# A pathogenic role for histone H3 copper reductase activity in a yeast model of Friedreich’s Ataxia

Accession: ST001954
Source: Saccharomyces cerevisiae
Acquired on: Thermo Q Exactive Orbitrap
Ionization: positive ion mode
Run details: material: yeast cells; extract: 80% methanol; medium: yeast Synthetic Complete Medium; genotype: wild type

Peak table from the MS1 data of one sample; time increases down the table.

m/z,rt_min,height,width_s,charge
174.0836,3.94,1.0e5,20,-
255.1583,3.94,9.8e4,20,-
131.0703,3.94,9.4e4,29,-
390.2227,3.94,9.1e4,26,-
303.1740,3.94,8.1e4,34,-
175.0731,3.94,7.8e4,20,-
114.0552,3.99,1.3e6,49,1
352.1973,3.99,7.3e5,38,1
332.1446,3.99,4.9e5,41,-
206.1023,3.99,3.5e5,55,-
245.0953,3.99,2.8e5,32,-
456.3173,3.99,2.6e5,23,-
328.1386,3.99,2.4e5,26,-
146.1176,3.99,1.9e5,26,-
348.1759,3.99,1.8e5,35,-
188.1281,3.99,1.6e5,32,-
483.2476,3.99,1.5e5,18,-
363.2231,3.99,1.4e5,23,-
434.2604,3.99,1.2e5,26,-
146.9802,3.99,1.2e5,101,-
311.1164,3.99,1.0e5,35,-
166.0542,4.04,5.4e5,15,-
329.1813,4.04,4.4e5,46,1
211.0633,4.04,3.6e5,43,-
410.1736,4.04,1.6e5,21,-
450.1635,4.04,1.4e5,49,-
188.0918,4.04,1.4e5,43,-
277.1395,4.04,1.4e5,58,-
420.2442,4.04,1.3e5,23,-
230.1133,4.04,1.2e5,29,-
688.1544,4.04,1.1e5,93,-
131.0491,4.09,8.1e5,15,1
166.0955,4.09,8.1e5,20,-
278.1165,4.09,7.4e5,40,1
237.0863,4.09,6.4e5,18,-
166.0659,4.09,5.6e5,17,1
386.1952,4.09,3.4e5,23,-
354.2016,4.09,3.2e5,18,-
166.1031,4.09,3.1e5,20,-
457.2309,4.09,3.1e5,52,-
120.0965,4.09,2.9e5,9,-
227.1023,4.09,2.6e5,37,-
77.0384,4.09,2.6e5,15,-
320.0959,4.09,2.4e5,23,-
429.2450,4.09,2.1e5,29,-
236.1125,4.09,1.9e5,32,-
91.0538,4.09,1.7e5,15,-
174.0837,4.09,1.4e5,14,-
355.1858,4.09,1.3e5,21,-
177.0690,4.09,1.3e5,90,-
138.0549,4.09,1.2e5,40,-
174.1024,4.09,1.0e5,26,-
181.0609,4.09,9.6e4,29,-
207.1589,4.09,8.8e4,15,-
351.1648,4.09,8.4e4,34,-
205.1131,4.09,6.8e4,20,-
396.1865,4.09,6.5e4,12,-
276.1550,4.14,7.6e5,58,1
129.1023,4.14,7.5e5,14,-
317.1814,4.14,6.2e5,67,1
190.0862,4.14,5.3e5,20,-
208.0638,4.14,3.9e5,55,-
306.1654,4.14,3.5e5,43,-
466.2316,4.14,2.9e5,32,-
395.2021,4.14,2.7e5,32,-
191.0850,4.14,2.4e5,29,-
415.2186,4.14,2.1e5,26,-
404.2160,4.14,2.0e5,32,-
548.2973,4.14,2.0e5,26,-
494.1778,4.14,1.9e5,17,-
428.2025,4.14,1.7e5,21,-
157.0972,4.14,1.6e5,43,-
359.1921,4.14,1.4e5,23,-
194.1396,4.14,1.4e5,18,-
298.1369,4.14,1.3e5,23,-
212.0615,4.14,1.3e5,40,-
232.0813,4.14,1.2e5,38,-
450.2550,4.14,1.2e5,15,-
72.0807,4.14,1.2e5,78,-
174.1371,4.14,1.1e5,29,-
401.2024,4.14,1.1e5,38,-
376.1417,4.14,1.0e5,18,-
174.0153,4.14,1.0e5,37,-
186.0757,4.14,9.8e4,32,-
600.2159,4.14,9.3e4,29,-
156.0442,4.14,9.3e4,29,-
284.1002,4.14,9.1e4,49,-
388.2183,4.14,8.5e4,26,-
381.1754,4.14,7.0e4,29,-
166.0276,4.19,1.4e6,14,1
265.0849,4.19,1.3e6,26,1
149.0597,4.19,1.3e6,17,1
118.0653,4.19,1.2e6,17,1
166.0763,4.19,1.2e6,14,-
302.1704,4.19,6.2e5,49,-
303.1657,4.19,6.2e5,74,1
166.0570,4.19,6.1e5,17,-
411.2231,4.19,6.0e5,17,-
166.1144,4.19,5.5e5,17,-
387.2708,4.19,5.5e5,23,1
383.2031,4.19,5.3e5,46,1
166.0977,4.19,5.2e5,20,-
117.1388,4.19,5.0e5,14,-
384.1761,4.19,4.5e5,17,-
268.1264,4.19,4.2e5,52,-
331.1647,4.19,4.1e5,14,-
207.0796,4.19,4.1e5,46,-
144.0807,4.19,3.2e5,20,-
120.0947,4.19,3.0e5,14,-
107.0495,4.19,2.9e5,20,-
263.1233,4.19,2.7e5,61,-
189.0869,4.19,2.4e5,40,-
332.1696,4.19,2.4e5,17,-
185.0922,4.19,2.3e5,26,-
524.1820,4.19,2.3e5,14,-
264.1009,4.19,2.3e5,40,-
385.2549,4.19,2.2e5,32,-
121.0779,4.19,1.9e5,17,-
269.0739,4.19,1.9e5,11,-
120.0456,4.19,1.9e5,18,-
415.1707,4.19,1.9e5,20,-
250.0506,4.19,1.9e5,23,-
186.1236,4.19,1.7e5,46,-
184.1177,4.19,1.6e5,23,-
104.0617,4.19,1.5e5,12,-
196.0579,4.19,1.4e5,34,-
355.1971,4.19,1.3e5,17,-
148.0755,4.19,1.2e5,18,-
325.1478,4.19,1.2e5,17,-
282.1179,4.19,1.2e5,26,-
79.0541,4.19,1.1e5,12,-
245.1857,4.19,1.1e5,23,-
381.0846,4.19,1.1e5,20,-
258.6499,4.19,7.8e4,26,-
212.0131,4.19,7.6e4,26,-
332.9913,4.19,6.6e4,17,-
294.1542,4.24,1.5e6,23,1
133.1052,4.24,1.4e6,8,-
219.0974,4.24,8.6e5,37,-
227.1387,4.24,8.4e5,38,1
351.1755,4.24,5.9e5,55,-
134.0810,4.24,5.8e5,26,-
333.1761,4.24,4.8e5,66,-
465.1973,4.24,3.6e5,38,1
358.1658,4.24,3.1e5,11,-
416.2042,4.24,3.1e5,26,-
204.0864,4.24,3.0e5,43,-
473.2388,4.24,2.3e5,23,-
193.0642,4.24,2.1e5,32,-
179.0814,4.24,2.0e5,40,-
254.1402,4.24,1.8e5,14,-
480.1622,4.24,1.7e5,11,-
290.1341,4.24,1.7e5,40,-
227.1752,4.24,1.7e5,38,-
247.0921,4.24,1.6e5,17,-
276.1440,4.24,1.5e5,20,-
349.1170,4.24,1.5e5,29,-
478.1457,4.24,1.4e5,17,-
422.2126,4.24,1.4e5,40,-
212.1282,4.24,1.3e5,23,-
167.0466,4.24,1.2e5,43,-
317.2177,4.24,1.2e5,20,-
400.2189,4.24,1.2e5,52,-
398.1944,4.24,1.1e5,20,-
228.1228,4.24,1.1e5,58,-
383.1546,4.24,1.0e5,17,-
421.2186,4.24,1.0e5,32,-
479.2142,4.24,1.0e5,29,-
360.1060,4.24,9.6e4,31,-
273.1917,4.24,7.8e4,29,-
183.0876,4.28,1.0e6,14,-
227.1137,4.28,7.3e5,26,-
193.0877,4.28,5.0e5,20,-
200.1755,4.28,4.8e5,14,-
167.0370,4.28,3.4e5,20,-
140.0947,4.28,1.9e5,11,-
180.1361,4.28,1.9e5,20,-
227.6545,4.28,1.5e5,31,-
599.5473,4.28,1.2e5,35,-
315.1741,4.28,8.3e4,23,-
148.0966,4.33,1.5e6,28,1
158.0811,4.33,1.4e6,54,1
232.1177,4.33,1.2e6,46,1
354.1441,4.33,8.8e5,26,1
269.1239,4.33,7.1e5,55,-
209.1178,4.33,5.1e5,23,-
214.0644,4.33,3.6e5,38,-
179.1286,4.33,1.7e5,14,-
403.2546,4.33,1.6e5,14,-
385.2077,4.33,1.1e5,32,-
329.0993,4.33,9.0e4,38,-
145.0493,4.38,1.4e6,9,-
341.1561,4.38,5.9e5,17,-
343.1890,4.38,5.5e5,26,-
324.1817,4.38,3.9e5,20,-
382.1819,4.38,3.8e5,20,-
350.1912,4.38,3.3e5,29,-
345.0680,4.38,2.5e5,29,-
335.1445,4.38,2.3e5,11,-
401.2380,4.38,2.0e5,28,-
254.1252,4.38,1.7e5,29,-
490.1977,4.38,1.6e5,23,-
460.1932,4.38,1.3e5,11,-
370.2327,4.38,1.2e5,14,-
110.0814,4.38,1.2e5,17,-
307.1855,4.38,1.2e5,14,-
565.2314,4.38,1.1e5,29,-
298.1301,4.38,1.1e5,14,-
323.1854,4.38,9.0e4,11,-
407.2136,4.38,7.2e4,14,-
431.2131,4.43,1.3e6,40,1
138.0428,4.43,9.4e5,23,-
154.0723,4.43,3.2e5,17,-
169.0965,4.43,2.0e5,17,-
299.1343,4.43,1.4e5,38,-
286.1210,4.43,1.2e5,116,-
132.0607,4.47,1.3e6,29,1
84.0449,4.47,1.3e6,11,-
273.0839,4.47,1.2e6,20,1
137.0632,4.47,4.1e5,14,-
137.0292,4.47,3.3e5,17,-
148.0602,4.47,2.8e5,40,-
582.2872,4.47,2.7e5,20,-
269.1369,4.47,2.7e5,20,-
364.1355,4.47,2.3e5,23,-
514.3124,4.47,1.8e5,29,-
374.2024,4.47,1.5e5,66,-
353.1566,4.47,1.4e5,17,-
271.1480,4.47,1.0e5,26,-
404.1646,4.47,9.5e4,11,-
311.1455,4.52,4.8e5,26,-
112.0508,4.52,4.0e5,26,-
368.1669,4.52,3.2e5,23,-
262.1395,4.52,1.4e5,31,-
343.1179,4.52,1.4e5,14,-
442.3017,4.52,1.4e5,28,-
73.0282,4.52,9.0e4,31,-
394.1460,4.57,1.2e6,20,1
276.1373,4.57,4.9e5,20,-
132.2227,4.57,3.7e5,23,-
228.0976,4.57,3.1e5,26,-
131.9806,4.57,2.8e5,23,-
159.1131,4.57,2.7e5,37,-
311.0395,4.57,2.4e5,20,-
197.1032,4.57,1.9e5,34,-
370.1150,4.57,1.7e5,17,-
506.1368,4.57,1.6e5,12,-
375.1396,4.57,1.3e5,17,-
390.1490,4.57,1.3e5,11,-
281.2036,4.57,1.1e5,52,-
133.0992,4.62,1.3e6,23,1
132.0920,4.62,1.0e6,11,-
175.0016,4.62,9.5e5,26,-
173.1284,4.62,9.3e5,29,-
132.0936,4.62,7.9e5,26,-
345.1295,4.62,6.6e5,20,-
357.1297,4.62,4.2e5,20,-
91.3086,4.62,7.8e4,26,-
132.1093,4.67,1.2e6,17,-
294.1807,4.67,9.4e5,17,-
132.1116,4.67,7.9e5,23,-
126.0662,4.67,7.3e5,26,-
342.1763,4.67,7.3e5,40,-
132.0809,4.67,6.8e5,17,-
192.0653,4.67,3.2e5,17,-
224.1207,4.67,2.6e5,26,-
282.2113,4.67,2.2e5,37,-
298.1311,4.67,2.1e5,14,-
349.1603,4.67,1.9e5,23,-
432.1786,4.67,1.7e5,17,-
293.1701,4.67,1.5e5,26,-
131.0468,4.67,1.5e5,23,-
385.1597,4.67,1.4e5,52,-
469.1945,4.67,1.4e5,23,-
319.1155,4.67,1.3e5,17,-
228.1336,4.67,1.2e5,28,-
133.0997,4.71,1.2e6,14,1
373.2542,4.71,3.3e5,20,-
162.0478,4.76,1.2e6,17,-
162.1064,4.76,1.1e6,11,-
204.1227,4.76,9.9e5,34,-
234.0765,4.76,8.0e5,23,-
162.0436,4.76,6.4e5,20,-
254.1104,4.76,3.9e5,20,-
243.0736,4.76,3.1e5,14,-
380.1655,4.76,2.2e5,20,-
197.0896,4.76,1.9e5,17,-
369.1874,4.76,1.8e5,37,-
443.2155,4.76,1.3e5,48,-
162.0910,4.81,1.4e6,26,-
324.1281,4.81,9.4e5,20,1
393.1968,4.81,4.8e5,20,-
239.1019,4.81,4.6e5,29,-
75.0314,4.81,4.4e5,29,-
423.1835,4.81,3.6e5,29,-
540.1318,4.81,3.5e5,14,-
362.0850,4.81,2.4e5,23,-
346.1966,4.81,2.1e5,55,-
117.0782,4.81,1.7e5,14,-
235.1187,4.81,1.4e5,40,-
279.1334,4.86,7.4e5,51,-
410.1755,4.86,6.9e5,20,1
146.0527,4.86,6.9e5,29,-
323.1448,4.86,6.1e5,37,-
381.1862,4.86,4.9e5,82,-
371.2390,4.86,4.5e5,17,-
489.1717,4.86,3.7e5,14,-
186.1235,4.86,3.0e5,23,-
520.1708,4.86,3.0e5,34,-
415.2291,4.86,2.9e5,11,-
307.0434,4.86,2.5e5,25,-
203.0813,4.86,2.2e5,29,-
419.2394,4.86,2.1e5,23,-
391.2325,4.86,2.1e5,25,-
130.0107,4.86,1.7e5,14,-
116.0570,4.86,1.7e5,20,-
103.0624,4.86,1.5e5,17,-
421.2171,4.86,1.1e5,11,-
162.0584,4.90,1.5e6,20,-
291.0693,4.90,9.3e5,28,-
336.1759,4.90,7.7e5,14,-
559.1496,4.90,6.6e5,28,-
312.1102,4.90,5.2e5,23,-
345.2491,4.90,4.6e5,17,-
500.2088,4.90,4.0e5,14,-
332.1808,4.90,1.9e5,28,-
413.2135,4.90,1.7e5,37,-
74.0606,4.90,1.0e5,22,-
132.0621,4.95,1.4e6,46,-
350.1552,4.95,1.3e6,14,-
160.0966,4.95,1.1e6,11,-
150.0373,4.95,1.1e6,11,-
354.1766,4.95,7.9e5,17,-
688.1547,4.95,5.9e5,11,-
456.2922,4.95,3.7e5,17,-
411.2229,4.95,3.2e5,17,-
132.1241,4.95,3.1e5,43,-
275.2037,4.95,1.4e5,17,-
150.1089,5.00,1.1e6,8,-
301.1499,5.00,9.6e5,31,-
124.0870,5.00,9.2e5,11,-
132.1436,5.00,8.8e5,20,-
380.2020,5.00,8.5e5,11,-
254.1324,5.00,7.2e5,51,-
271.2011,5.00,5.6e5,14,-
184.0635,5.00,5.0e5,17,-
443.1877,5.00,4.2e5,17,-
137.0029,5.00,1.9e5,14,-
412.2176,5.00,1.7e5,20,-
324.1658,5.00,1.7e5,54,-
268.9701,5.00,1.7e5,11,-
129.1024,5.00,1.6e5,23,-
398.1585,5.04,1.3e6,11,-
331.9881,5.04,1.3e6,117,-
320.1810,5.04,1.2e6,25,-
150.0753,5.04,1.1e6,17,-
367.1969,5.04,9.7e5,17,-
185.1647,5.04,9.4e5,31,-
429.1722,5.04,8.1e5,11,-
289.1501,5.04,7.9e5,14,-
428.2860,5.04,6.7e5,17,1
231.0973,5.04,6.3e5,11,-
312.1660,5.04,6.2e5,17,-
110.0715,5.04,5.9e5,11,-
284.1599,5.04,4.8e5,42,-
407.2283,5.04,4.5e5,17,-
213.0869,5.04,4.5e5,14,-
317.1813,5.04,3.5e5,8,-
259.0855,5.04,3.4e5,17,-
466.1673,5.04,3.0e5,11,-
371.1917,5.04,2.9e5,17,-
158.1173,5.04,2.0e5,65,-
530.1981,5.04,1.9e5,22,-
360.1867,5.04,1.9e5,42,-
471.1832,5.04,1.8e5,17,-
217.0639,5.04,1.7e5,17,-
269.0384,5.04,1.6e5,14,-
175.0900,5.04,1.3e5,37,-
417.1973,5.09,1.3e6,17,1
508.1539,5.09,9.9e5,11,-
349.1713,5.09,7.2e5,11,-
243.0907,5.09,6.3e5,8,-
255.1084,5.09,6.2e5,11,-
408.1969,5.09,6.1e5,14,-
203.1388,5.09,5.6e5,17,-
258.1444,5.09,5.3e5,17,-
134.0312,5.09,4.2e5,17,-
310.1393,5.09,3.6e5,19,-
74.0235,5.09,3.0e5,17,-
304.1499,5.09,2.8e5,17,-
262.1394,5.09,2.6e5,34,-
137.0398,5.09,2.4e5,14,-
137.0281,5.09,2.0e5,17,-
87.0267,5.09,1.8e5,11,-
363.1865,5.09,1.8e5,11,-
486.3035,5.09,1.5e5,17,-
233.1128,5.09,1.5e5,11,-
333.1145,5.09,1.4e5,11,-
88.0340,5.09,1.4e5,11,-
137.0877,5.09,1.4e5,17,-
